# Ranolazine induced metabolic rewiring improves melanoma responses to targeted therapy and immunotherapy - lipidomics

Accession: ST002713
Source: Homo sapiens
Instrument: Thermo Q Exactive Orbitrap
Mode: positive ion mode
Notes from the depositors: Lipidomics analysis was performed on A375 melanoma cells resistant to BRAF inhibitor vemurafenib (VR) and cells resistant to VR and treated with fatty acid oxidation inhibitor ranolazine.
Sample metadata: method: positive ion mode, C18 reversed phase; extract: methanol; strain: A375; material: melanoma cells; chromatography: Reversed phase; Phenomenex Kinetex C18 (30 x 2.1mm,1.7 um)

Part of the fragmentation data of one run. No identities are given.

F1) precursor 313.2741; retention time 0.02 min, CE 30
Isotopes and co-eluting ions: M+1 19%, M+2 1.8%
mzs = [57.0708,71.0864,85.1018,95.0859,96.9447,145.1486,190.8549,313.2737]
intensities = [57,54,40,32,23,25,24,100]

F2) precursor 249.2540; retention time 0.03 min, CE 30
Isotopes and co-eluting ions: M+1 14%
mzs = [68.9194,118.1230,132.1387,170.0104]
intensities = [7,31,100,7]

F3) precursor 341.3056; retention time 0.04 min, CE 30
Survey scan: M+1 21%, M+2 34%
mzs = [51.3602,60.2924,66.5107,85.1019,109.4953,153.7405,228.9488,341.3047]
intensities = [59,53,53,100,61,67,71,90]

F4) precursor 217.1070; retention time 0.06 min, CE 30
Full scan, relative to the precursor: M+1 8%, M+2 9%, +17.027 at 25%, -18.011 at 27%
mzs = [61.0813,73.9337,88.0827,111.0444,143.0975,155.0703,173.0804,217.1055]
intensities = [11,11,11,16,12,35,29,100]

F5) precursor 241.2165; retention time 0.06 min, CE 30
mzs = [54.9632,57.0710,92.1040,95.0861,98.9760,116.9863,134.9965,140.0020,158.0130,164.8961]
intensities = [6,6,18,9,100,49,17,12,24,9]

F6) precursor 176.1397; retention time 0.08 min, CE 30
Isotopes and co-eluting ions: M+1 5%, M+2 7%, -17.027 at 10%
mzs = [96.0575,98.9762,112.0965,118.0870]
intensities = [46,75,41,100]

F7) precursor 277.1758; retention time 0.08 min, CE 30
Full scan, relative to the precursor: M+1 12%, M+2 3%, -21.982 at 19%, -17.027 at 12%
mzs = [52.0786,100.0764,112.0760,130.0865,174.1127,225.2118,252.2945,277.1755]
intensities = [18,56,22,33,84,21,19,100]

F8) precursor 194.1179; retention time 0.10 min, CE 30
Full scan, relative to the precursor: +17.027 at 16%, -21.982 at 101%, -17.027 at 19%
mzs = [58.0662,135.0442,176.1077,194.1178]
intensities = [15,25,15,100]

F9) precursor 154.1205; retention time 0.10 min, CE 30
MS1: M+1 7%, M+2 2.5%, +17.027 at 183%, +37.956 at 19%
mzs = [58.0659,59.0739,111.0660,120.0810,138.1298,154.1214]
intensities = [22,19,30,16,17,100]

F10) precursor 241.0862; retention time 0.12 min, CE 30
mzs = [81.9085,98.9760,116.9862,134.9965,140.0022,158.0128,162.0187,223.1720]
intensities = [5,100,40,11,13,18,5,5]

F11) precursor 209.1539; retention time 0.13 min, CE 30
mzs = [51.9106,74.0665,74.0830,135.0806,149.0236,209.1541]
intensities = [4,4,5,22,100,10]

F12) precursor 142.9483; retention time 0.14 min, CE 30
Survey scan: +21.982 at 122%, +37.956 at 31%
mzs = [60.0817,83.0495,102.1283,119.0195]
intensities = [15,10,100,14]

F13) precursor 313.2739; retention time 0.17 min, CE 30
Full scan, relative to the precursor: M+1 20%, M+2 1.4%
mzs = [52.9730,57.0707,71.0864,83.0861,85.1020,91.0551,95.0863,226.7780,313.2730]
intensities = [33,83,82,44,36,64,36,41,100]

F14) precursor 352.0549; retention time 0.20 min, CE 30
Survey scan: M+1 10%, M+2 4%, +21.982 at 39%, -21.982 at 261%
mzs = [120.0036,174.0140,189.0249,205.9861,223.0125,227.0400,277.0226,278.0077,289.0404,301.0411,307.0337,334.0448,335.0284,352.0551]
intensities = [17,11,15,28,100,10,8,7,6,26,20,13,37,81]

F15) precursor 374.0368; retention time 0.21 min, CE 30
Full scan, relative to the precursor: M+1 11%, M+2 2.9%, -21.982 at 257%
mzs = [195.9962,205.9861,213.0226,214.0058,227.9680,231.0331,244.9952,249.0277,253.0175,284.0591,310.0389,340.0498,356.0258,374.0372]
intensities = [2,3,2,2,2,2,2,2,3,2,2,7,3,100]

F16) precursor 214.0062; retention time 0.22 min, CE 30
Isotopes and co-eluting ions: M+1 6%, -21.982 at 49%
mzs = [62.9826,145.0274,195.9959,214.0064]
intensities = [1,1,2,100]

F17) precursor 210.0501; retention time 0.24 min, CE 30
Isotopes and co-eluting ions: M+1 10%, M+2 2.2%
mzs = [146.0185,150.0143,168.9639,210.0504]
intensities = [2,2,3,100]

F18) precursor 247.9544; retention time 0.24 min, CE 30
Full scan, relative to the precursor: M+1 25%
mzs = [51.0727,80.9485,82.9457,92.1021,104.9929,105.9961,164.9306]
intensities = [2,5,100,3,30,32,6]

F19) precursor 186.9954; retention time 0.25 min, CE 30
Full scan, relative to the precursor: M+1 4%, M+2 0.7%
mzs = [104.9928]
intensities = [100]

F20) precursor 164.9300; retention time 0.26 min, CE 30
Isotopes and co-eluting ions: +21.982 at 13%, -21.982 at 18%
mzs = [62.9826,82.9456,104.9927,164.9301]
intensities = [26,5,1,100]

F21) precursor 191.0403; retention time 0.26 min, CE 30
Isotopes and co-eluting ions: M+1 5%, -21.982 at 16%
mzs = [62.9826,120.0036,149.0234,150.0143,173.0299,191.0404]
intensities = [3,1,7,2,16,100]

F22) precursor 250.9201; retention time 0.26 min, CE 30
mzs = [52.9179,71.0589,92.1024,135.0027,168.9642,191.0406,210.0505]
intensities = [5,6,14,42,23,20,100]

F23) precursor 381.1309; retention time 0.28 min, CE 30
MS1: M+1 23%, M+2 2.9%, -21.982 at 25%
mzs = [381.1309]
intensities = [100]

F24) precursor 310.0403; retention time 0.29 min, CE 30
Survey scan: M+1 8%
mzs = [86.0971,104.9928,168.9639,186.9121,186.9955,204.9232,228.0373]
intensities = [2,100,30,5,15,1,14]

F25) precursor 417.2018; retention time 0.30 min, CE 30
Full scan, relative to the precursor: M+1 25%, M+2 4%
mzs = [59.0613]
intensities = [100]

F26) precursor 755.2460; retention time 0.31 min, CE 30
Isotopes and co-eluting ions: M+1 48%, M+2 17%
mzs = [92.1014,96.0338,104.9928,112.8600,150.8645,156.1359,158.8710,197.9519,342.0266,397.0288,397.1051,397.1473,412.8775,576.1820]
intensities = [2,2,2,2,2,2,2,2,2,2,100,2,2,2]

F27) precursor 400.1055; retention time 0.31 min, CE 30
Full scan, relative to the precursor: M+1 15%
mzs = [110.8541,130.9408,164.9303,176.0662,186.9121,226.0457,243.2973,373.2063,382.1342,400.1079]
intensities = [9,8,17,16,17,15,12,10,33,100]

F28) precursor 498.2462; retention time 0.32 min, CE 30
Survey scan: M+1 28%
mzs = [60.0293,92.1044,140.0682,140.1050,206.9373,359.2574,381.1312]
intensities = [2,4,5,7,2,2,100]

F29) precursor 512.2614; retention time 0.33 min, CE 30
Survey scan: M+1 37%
mzs = [57.9478,92.1035,126.0889,154.1204,381.0830,381.1311]
intensities = [2,5,3,8,6,100]

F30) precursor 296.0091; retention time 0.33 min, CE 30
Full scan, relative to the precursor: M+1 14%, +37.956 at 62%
mzs = [73.9289,80.9485,92.1053,93.0997,104.1077,104.1397,104.9931,107.8514,164.9300,214.0064]
intensities = [3,3,7,3,5,3,3,3,6,100]
